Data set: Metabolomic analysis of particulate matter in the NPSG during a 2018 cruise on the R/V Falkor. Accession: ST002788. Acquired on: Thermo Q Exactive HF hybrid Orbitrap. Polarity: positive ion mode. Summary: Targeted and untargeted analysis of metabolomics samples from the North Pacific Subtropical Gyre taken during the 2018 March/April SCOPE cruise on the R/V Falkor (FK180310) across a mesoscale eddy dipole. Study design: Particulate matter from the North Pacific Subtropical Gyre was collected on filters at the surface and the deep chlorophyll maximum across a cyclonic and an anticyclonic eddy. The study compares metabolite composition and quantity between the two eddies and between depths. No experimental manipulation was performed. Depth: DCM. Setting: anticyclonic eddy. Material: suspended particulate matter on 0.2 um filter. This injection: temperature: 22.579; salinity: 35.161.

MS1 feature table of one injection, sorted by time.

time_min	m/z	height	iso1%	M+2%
10.07	394.244	5.5e4	-	-
10.07	167.154	5.5e4	-	-
10.07	112.084	5.4e4	-	-
10.07	310.186	5.3e4	-	-
10.07	231.123	5.1e4	-	-
10.07	327.180	5.1e4	-	-
10.07	136.022	4.9e4	-	-
10.07	227.091	4.7e4	-	-
10.07	399.115	4.6e4	-	-
10.07	232.191	4.5e4	-	-
10.07	226.108	4.4e4	-	-
10.07	221.117	4.2e4	-	-
10.07	106.066	4.1e4	-	-
10.07	422.239	4.1e4	-	-
10.07	357.191	3.9e4	-	-
10.07	157.029	3.7e4	-	-
10.07	279.159	3.7e4	-	-
10.09	232.118	7.0e4	-	-
10.09	436.254	5.7e4	-	-
10.09	225.207	5.3e4	-	-
10.09	143.067	5.2e4	-	-
10.09	376.197	3.5e4	-	-
10.09	404.264	3.2e4	-	-
10.10	70.066	9.9e4	-	-
10.10	280.176	5.5e4	-	-
10.10	167.047	5.0e4	-	-
10.10	178.123	4.6e4	-	-
10.10	184.105	4.3e4	-	-
10.12	149.096	9.0e4	-	-
10.12	163.033	8.1e4	-	-
10.12	214.107	5.0e4	-	-
10.12	111.069	4.8e4	-	-
10.12	318.155	4.8e4	-	-
10.12	165.064	4.7e4	-	-
10.12	408.259	4.7e4	-	-
10.12	424.254	4.7e4	-	-
10.12	331.175	3.8e4	-	-
10.12	271.190	3.6e4	-	-
10.12	152.047	3.5e4	-	-
10.13	306.191	1.5e5	-	-
10.13	304.176	1.3e5	-	-
10.13	216.123	1.2e5	-	-
10.13	290.196	7.5e4	-	-
10.13	364.197	6.3e4	-	-
10.13	292.139	6.3e4	-	-
10.13	85.029	4.1e4	-	-
10.15	362.217	1.4e5	-	-
10.15	350.217	1.1e5	-	-
10.15	320.170	7.0e4	-	-
10.15	160.097	5.5e4	-	-
10.15	340.036	4.5e4	-	-
10.15	152.082	4.2e4	-	-
10.15	97.040	3.6e4	-	-
10.15	226.022	3.5e4	-	-
10.15	75.100	3.1e4	-	-
10.16	274.165	9.3e4	-	-
10.16	96.081	7.7e4	-	-
10.16	113.096	5.3e4	-	-
10.16	390.249	4.1e4	-	-
10.16	176.092	3.9e4	-	-
10.16	249.185	3.6e4	-	-
10.16	244.191	3.6e4	-	-
10.16	240.123	3.6e4	-	-
10.18	122.970	3.6e4	-	-
10.20	248.095	3.5e4	-	-
10.21	86.061	1.5e5	-	-
10.21	85.065	5.7e4	-	-
10.21	360.201	4.3e4	-	-
10.21	284.927	3.5e4	-	-
10.21	354.099	3.2e4	-	-
10.21	227.091	3.1e4	-	-
10.21	71.050	2.9e4	-	-
10.23	106.087	9.0e4	-	-
10.23	87.045	7.6e4	-	-
10.23	83.086	3.5e4	-	-
10.24	255.159	8.9e4	-	-
10.24	297.050	4.5e4	-	-
10.24	304.212	4.1e4	-	-
10.24	360.238	4.0e4	-	-
10.24	286.165	3.5e4	-	-
10.24	289.165	3.5e4	-	-
10.24	183.113	3.5e4	-	-
10.24	404.228	3.1e4	-	-
10.26	248.149	1.7e5	-	-
10.26	146.081	1.3e5	-	-
10.26	373.093	1.1e5	-	-
10.26	408.223	6.5e4	-	-
10.26	306.155	6.2e4	-	-
10.26	199.133	5.9e4	-	-
10.26	325.201	4.6e4	-	-
10.26	138.100	4.2e4	-	-
10.26	225.123	3.7e4	-	-
10.26	378.249	3.7e4	-	-
10.26	85.029	3.6e4	-	-
10.27	318.191	1.8e5	-	-
10.27	131.118	1.3e5	-	-
10.27	123.007	7.8e4	-	-
10.27	169.134	6.3e4	-	-
10.27	156.102	5.8e4	-	-
10.27	165.128	5.2e4	-	-
